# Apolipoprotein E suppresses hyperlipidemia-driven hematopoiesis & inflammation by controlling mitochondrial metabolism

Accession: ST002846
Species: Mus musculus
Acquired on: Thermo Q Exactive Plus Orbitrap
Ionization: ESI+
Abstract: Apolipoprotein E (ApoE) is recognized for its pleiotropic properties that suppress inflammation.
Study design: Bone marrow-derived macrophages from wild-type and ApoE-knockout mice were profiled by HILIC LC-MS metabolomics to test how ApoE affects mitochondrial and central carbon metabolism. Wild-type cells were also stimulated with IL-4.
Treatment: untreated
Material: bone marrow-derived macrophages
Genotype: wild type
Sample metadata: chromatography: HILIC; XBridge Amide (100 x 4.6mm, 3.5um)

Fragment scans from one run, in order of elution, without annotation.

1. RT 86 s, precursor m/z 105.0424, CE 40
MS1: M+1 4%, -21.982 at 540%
  53.0431 <33>
  54.9364 <34>
  64.0158 <100>
  70.0970 <40>

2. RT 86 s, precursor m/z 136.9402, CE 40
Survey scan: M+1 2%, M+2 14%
  52.6111 <99>
  62.5013 <87>
  81.8364 <87>
  89.1584 <100>

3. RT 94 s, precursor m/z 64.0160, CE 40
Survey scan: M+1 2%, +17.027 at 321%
  50.2541 <90>
  54.8524 <100>

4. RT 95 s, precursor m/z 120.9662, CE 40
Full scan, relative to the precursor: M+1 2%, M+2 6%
  52.6550 <78>
  53.7744 <84>
  53.7828 <69>
  61.5566 <68>
  73.0878 <77>
  82.8540 <81>
  84.3083 <89>
  86.9904 <83>
  108.9514 <100>
  111.6550 <99>

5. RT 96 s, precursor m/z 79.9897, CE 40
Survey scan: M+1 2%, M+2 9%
  50.0215 <81>
  53.1408 <80>
  53.8121 <70>
  54.2779 <81>
  61.1664 <100>
  61.2660 <98>
  70.8335 <90>

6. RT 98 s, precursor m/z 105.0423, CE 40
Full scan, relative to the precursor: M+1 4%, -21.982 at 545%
  55.9512 <28>
  56.3813 <27>
  64.0159 <100>
  74.8224 <28>
  91.7601 <31>
  91.8359 <29>

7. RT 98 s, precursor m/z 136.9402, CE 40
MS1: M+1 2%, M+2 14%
  55.9048 <82>
  73.9083 <100>

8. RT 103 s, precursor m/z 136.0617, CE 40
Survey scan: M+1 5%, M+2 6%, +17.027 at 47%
  56.9586 <2>
  136.0618 <100>

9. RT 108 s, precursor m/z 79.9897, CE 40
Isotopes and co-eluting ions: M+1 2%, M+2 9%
  50.8913 <84>
  57.3533 <86>
  73.0511 <100>

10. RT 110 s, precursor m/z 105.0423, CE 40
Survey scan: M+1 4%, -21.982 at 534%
  60.4098 <28>
  61.5956 <36>
  64.0159 <100>
  69.2941 <28>
  74.6018 <29>
  83.6609 <29>
  84.9277 <31>
  93.0323 <33>

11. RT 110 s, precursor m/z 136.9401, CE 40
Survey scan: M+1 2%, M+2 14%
  53.1831 <78>
  81.9896 <77>
  94.2107 <92>
  110.2825 <85>
  120.0206 <100>

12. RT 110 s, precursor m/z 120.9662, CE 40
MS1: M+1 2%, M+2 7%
  82.8870 <94>
  84.8863 <94>
  118.0598 <100>

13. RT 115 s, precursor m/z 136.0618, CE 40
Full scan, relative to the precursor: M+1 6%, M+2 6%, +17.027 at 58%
  119.1504 <3>
  136.0618 <100>

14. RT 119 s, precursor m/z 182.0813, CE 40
  98.9754 <89>
  99.9795 <64>
  111.0917 <63>
  116.9861 <53>
  117.9698 <60>
  117.9905 <100>
  136.0015 <79>
  136.0758 <46>
  154.0865 <83>
  164.0707 <44>

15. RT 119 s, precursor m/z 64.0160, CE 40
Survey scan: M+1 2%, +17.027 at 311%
  51.2136 <100>
  54.5594 <92>

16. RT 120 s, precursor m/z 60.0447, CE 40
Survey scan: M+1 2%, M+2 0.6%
  56.7757 <100>

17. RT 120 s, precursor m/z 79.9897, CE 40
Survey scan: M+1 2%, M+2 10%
  54.1197 <88>
  57.9624 <88>
  61.9724 <96>
  66.3178 <100>

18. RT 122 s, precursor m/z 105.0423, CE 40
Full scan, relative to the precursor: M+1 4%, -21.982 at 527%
  52.5672 <45>
  64.0159 <100>
  68.9118 <50>

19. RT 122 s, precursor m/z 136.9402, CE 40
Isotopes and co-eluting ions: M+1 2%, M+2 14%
  75.9008 <90>
  80.0932 <80>
  80.8976 <100>

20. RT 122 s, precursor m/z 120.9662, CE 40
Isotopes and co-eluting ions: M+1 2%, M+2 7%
  51.3863 <81>
  51.4298 <83>
  55.9814 <80>
  58.7351 <76>
  59.8755 <78>
  63.5905 <86>
  67.1290 <87>
  67.8609 <78>
  68.7703 <86>
  104.9604 <100>

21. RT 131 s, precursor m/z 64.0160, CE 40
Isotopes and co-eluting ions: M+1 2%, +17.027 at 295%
  56.9604 <100>
  60.0016 <99>

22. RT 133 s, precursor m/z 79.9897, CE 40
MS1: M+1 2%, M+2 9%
  53.2467 <62>
  77.2255 <100>

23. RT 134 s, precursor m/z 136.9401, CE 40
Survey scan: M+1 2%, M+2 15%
  50.3814 <78>
  50.4147 <72>
  91.3619 <100>
  100.8505 <92>
  104.4136 <92>

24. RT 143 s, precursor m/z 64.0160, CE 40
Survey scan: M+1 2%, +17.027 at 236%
  50.9787 <96>
  54.4693 <85>
  54.9995 <100>
  55.3429 <95>
  55.8499 <99>
  56.0220 <86>
  56.0304 <87>
  58.1506 <100>
  59.2948 <89>
  60.9434 <97>

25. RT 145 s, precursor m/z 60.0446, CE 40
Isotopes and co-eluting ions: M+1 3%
  58.5609 <100>

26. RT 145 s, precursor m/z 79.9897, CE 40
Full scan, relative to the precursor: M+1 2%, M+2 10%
  64.2461 <100>

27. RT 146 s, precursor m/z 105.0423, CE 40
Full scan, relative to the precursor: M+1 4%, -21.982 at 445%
  64.0159 <100>
  82.4744 <54>
  91.2675 <44>
  92.6912 <44>
  99.4289 <43>

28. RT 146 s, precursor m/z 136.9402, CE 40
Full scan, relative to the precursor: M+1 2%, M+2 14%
  89.0566 <80>
  104.9984 <100>

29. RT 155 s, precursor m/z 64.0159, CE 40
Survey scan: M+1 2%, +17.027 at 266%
  54.7235 <92>
  61.8380 <100>

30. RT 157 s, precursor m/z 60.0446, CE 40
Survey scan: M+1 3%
  57.8416 <100>

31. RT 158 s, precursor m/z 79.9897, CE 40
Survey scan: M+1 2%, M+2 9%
  52.0000 <58>
  55.9335 <64>
  56.4543 <53>
  56.7856 <62>
  57.8590 <62>
  58.3670 <62>
  77.4649 <100>

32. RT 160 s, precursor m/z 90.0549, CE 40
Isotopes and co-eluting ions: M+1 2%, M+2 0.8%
  72.0807 <100>
  90.0549 <36>

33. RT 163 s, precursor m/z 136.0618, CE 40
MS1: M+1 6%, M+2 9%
  72.0279 <5>
  136.0618 <100>

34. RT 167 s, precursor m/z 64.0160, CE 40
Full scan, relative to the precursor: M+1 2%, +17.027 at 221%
  55.2786 <100>

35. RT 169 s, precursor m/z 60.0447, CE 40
  51.4401 <100>

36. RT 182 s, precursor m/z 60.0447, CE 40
  58.4916 <100>

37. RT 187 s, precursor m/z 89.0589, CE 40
  56.4902 <60>
  56.9920 <62>
  57.8640 <75>
  71.5366 <68>
  72.0444 <100>
  73.3982 <74>
  85.4543 <93>

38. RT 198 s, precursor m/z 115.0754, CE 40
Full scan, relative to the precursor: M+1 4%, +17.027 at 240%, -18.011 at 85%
  70.0653 <100>
  98.0683 <2>

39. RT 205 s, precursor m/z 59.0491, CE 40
  50.4778 <100>

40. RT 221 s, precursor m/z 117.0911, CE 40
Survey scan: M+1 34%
  55.0546 <10>
  72.0809 <100>

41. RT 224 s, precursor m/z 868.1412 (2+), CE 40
  124.0808 <18>
  124.9999 <11>
  131.0704 <6>
  133.0860 <66>
  134.0894 <4>
  146.0938 <7>
  177.1123 <19>
  184.0734 <100>
  185.0766 <3>
  221.1387 <3>

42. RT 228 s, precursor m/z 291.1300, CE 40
  69.0699 <3>
  81.0698 <7>
  95.0852 <7>
  99.0805 <5>
  107.0856 <4>
  110.1044 <4>
  121.1014 <3>
  159.0910 <3>
  215.1100 <3>
  291.1300 <100>

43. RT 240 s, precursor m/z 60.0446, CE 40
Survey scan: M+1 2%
  50.3111 <100>
  55.2349 <76>

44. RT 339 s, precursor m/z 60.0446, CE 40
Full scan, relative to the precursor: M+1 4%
  51.5281 <100>

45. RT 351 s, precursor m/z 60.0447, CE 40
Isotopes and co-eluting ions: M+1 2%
  52.3372 <98>
  54.2572 <100>
  55.6119 <96>

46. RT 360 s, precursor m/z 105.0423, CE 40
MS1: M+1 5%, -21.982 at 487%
  50.4891 <23>
  53.2957 <23>
  60.7108 <24>
  64.0159 <100>
  65.1070 <24>
  70.3779 <26>
  73.9430 <28>
  90.4291 <31>
  90.9321 <30>

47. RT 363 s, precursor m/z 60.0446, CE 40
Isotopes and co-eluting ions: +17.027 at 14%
  51.1650 <100>

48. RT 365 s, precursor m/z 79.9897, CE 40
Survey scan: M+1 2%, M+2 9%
  75.0055 <92>
  76.0083 <95>
  77.6716 <100>

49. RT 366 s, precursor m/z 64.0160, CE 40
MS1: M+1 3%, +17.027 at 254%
  56.9521 <100>

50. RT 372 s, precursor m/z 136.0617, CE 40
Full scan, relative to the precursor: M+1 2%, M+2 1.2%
  119.0353 <2>
  136.0619 <100>

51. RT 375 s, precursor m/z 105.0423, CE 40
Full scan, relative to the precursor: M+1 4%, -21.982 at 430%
  61.9289 <26>
  64.0159 <100>
  68.8781 <27>
  102.8986 <30>

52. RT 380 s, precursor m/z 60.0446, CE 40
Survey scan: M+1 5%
  58.2308 <62>
  60.0445 <100>

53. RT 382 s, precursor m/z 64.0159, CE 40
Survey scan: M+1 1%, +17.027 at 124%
  52.5451 <84>
  58.1683 <100>

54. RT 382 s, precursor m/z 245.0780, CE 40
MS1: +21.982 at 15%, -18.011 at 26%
  58.1996 <31>
  59.6643 <32>
  61.7967 <42>
  65.6945 <40>
  70.2799 <34>
  78.6309 <37>
  86.0966 <100>
  171.4793 <41>
  206.4996 <41>

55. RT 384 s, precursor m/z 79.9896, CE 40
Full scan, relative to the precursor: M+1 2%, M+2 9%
  50.8699 <100>
  58.3342 <69>
  64.8843 <81>
  78.2646 <89>

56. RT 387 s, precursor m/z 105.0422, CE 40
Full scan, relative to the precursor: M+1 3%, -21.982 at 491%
  51.5910 <28>
  57.0926 <27>
  63.7774 <28>
  64.0160 <100>
  101.2489 <33>

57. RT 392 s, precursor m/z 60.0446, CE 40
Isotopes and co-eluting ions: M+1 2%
  56.3876 <29>
  60.0446 <100>

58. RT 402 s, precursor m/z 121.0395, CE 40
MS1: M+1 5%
  79.0178 <10>
  80.0495 <100>
  96.0442 <32>
  102.0476 <9>

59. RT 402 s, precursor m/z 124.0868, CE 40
  80.7537 <8>
  86.2991 <8>
  108.0443 <100>

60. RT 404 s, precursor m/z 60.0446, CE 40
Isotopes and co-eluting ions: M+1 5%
  51.8423 <100>
